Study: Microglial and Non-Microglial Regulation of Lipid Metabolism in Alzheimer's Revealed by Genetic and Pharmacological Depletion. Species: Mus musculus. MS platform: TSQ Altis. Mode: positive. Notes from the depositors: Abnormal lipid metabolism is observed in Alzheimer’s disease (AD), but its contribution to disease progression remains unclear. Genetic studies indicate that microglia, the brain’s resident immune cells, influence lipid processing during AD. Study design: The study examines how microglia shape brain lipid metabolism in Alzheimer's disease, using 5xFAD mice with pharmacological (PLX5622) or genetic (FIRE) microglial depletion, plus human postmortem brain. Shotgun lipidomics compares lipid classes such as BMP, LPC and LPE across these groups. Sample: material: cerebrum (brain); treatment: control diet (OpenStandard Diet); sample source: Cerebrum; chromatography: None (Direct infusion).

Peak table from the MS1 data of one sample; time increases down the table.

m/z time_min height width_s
944.2 0.42 3.1e5 10
892.4 0.42 3.0e5 9
968.2 0.42 2.8e5 20
959.1 0.42 2.8e5 12
688.9 0.43 3.7e5 5
549.4 0.43 3.3e5 12
920.3 0.43 3.3e5 14
867.1 0.43 3.3e5 10
912.8 0.43 3.1e5 13
917.7 0.43 3.1e5 20
733.7 0.45 6.7e5 9
659.3 0.45 3.3e5 24
859.6 0.45 3.2e5 14
865.1 0.45 3.2e5 10
906.9 0.45 2.9e5 7
991.6 0.45 2.9e5 17
878.2 0.47 3.7e5 11
960.8 0.47 3.4e5 11
597.4 0.47 3.3e5 5
946.3 0.47 3.3e5 7
927.5 0.47 3.2e5 9
977.6 0.47 3.1e5 8
956.7 0.47 3.0e5 22
975.3 0.47 2.9e5 12
750.7 0.48 1.1e6 12
746.2 0.48 9.8e5 5
824.4 0.48 5.3e5 5
519.3 0.48 4.9e5 17
615.5 0.48 3.9e5 6
925.9 0.48 3.8e5 14
870.1 0.48 3.5e5 18
897.9 0.48 3.4e5 5
559.2 0.48 3.3e5 4
593.0 0.48 3.2e5 6
989.1 0.48 2.9e5 9
895.0 0.48 2.9e5 13
917.3 0.48 2.9e5 15
988.3 0.48 2.8e5 23
710.7 0.50 1.4e6 9
913.7 0.50 5.8e5 15
627.4 0.50 5.8e5 6
716.7 0.50 3.8e5 4
826.8 0.50 3.6e5 5
892.6 0.50 3.1e5 6
928.7 0.50 3.0e5 4
932.7 0.50 2.9e5 6
719.9 0.50 2.8e5 10
760.6 0.55 1.0e7 8
734.6 0.57 5.9e6 9
674.4 0.57 4.6e6 8
991.5 0.70 3.2e5 8
970.7 0.70 2.8e5 10
599.3 0.72 6.3e5 4
733.5 0.72 5.5e5 11
701.5 0.72 5.1e5 334
727.7 0.72 4.3e5 11
528.2 0.72 4.3e5 20
601.5 0.72 4.2e5 14
571.3 0.72 3.8e5 4
593.4 0.72 3.8e5 16
545.2 0.72 3.7e5 8
945.8 0.72 3.7e5 266
690.3 0.72 3.5e5 8
661.6 0.72 3.4e5 270
689.4 0.72 3.3e5 11
703.5 0.72 3.1e5 11
923.3 0.72 3.1e5 7
685.5 0.72 3.0e5 265
639.4 0.72 2.9e5 17
563.3 0.72 2.9e5 20
909.3 0.72 2.8e5 279
921.5 0.72 2.8e5 12
750.4 0.73 1.1e6 346
730.5 0.73 7.6e5 16
731.8 0.73 4.6e5 8
721.3 0.73 4.1e5 11
824.2 0.73 4.0e5 17
549.4 0.73 3.7e5 20
916.7 0.73 3.3e5 6
713.5 0.73 3.2e5 262
519.3 0.73 2.8e5 17
516.3 0.75 7.6e5 20
527.1 0.75 4.4e5 20
707.4 0.75 4.1e5 18
629.5 0.75 4.1e5 263
687.6 0.75 4.1e5 9
529.3 0.75 3.5e5 20
501.3 0.75 3.5e5 20
503.3 0.75 3.5e5 20
659.5 0.75 2.9e5 310
898.2 0.75 2.9e5 9
600.7 0.75 2.9e5 10
613.4 0.75 2.8e5 20
985.9 0.75 2.8e5 16
677.7 0.75 2.8e5 5
547.4 0.77 1.2e6 20
705.5 0.77 4.1e5 286
699.5 0.77 4.0e5 293
571.5 0.77 3.8e5 16
865.6 0.77 3.8e5 296
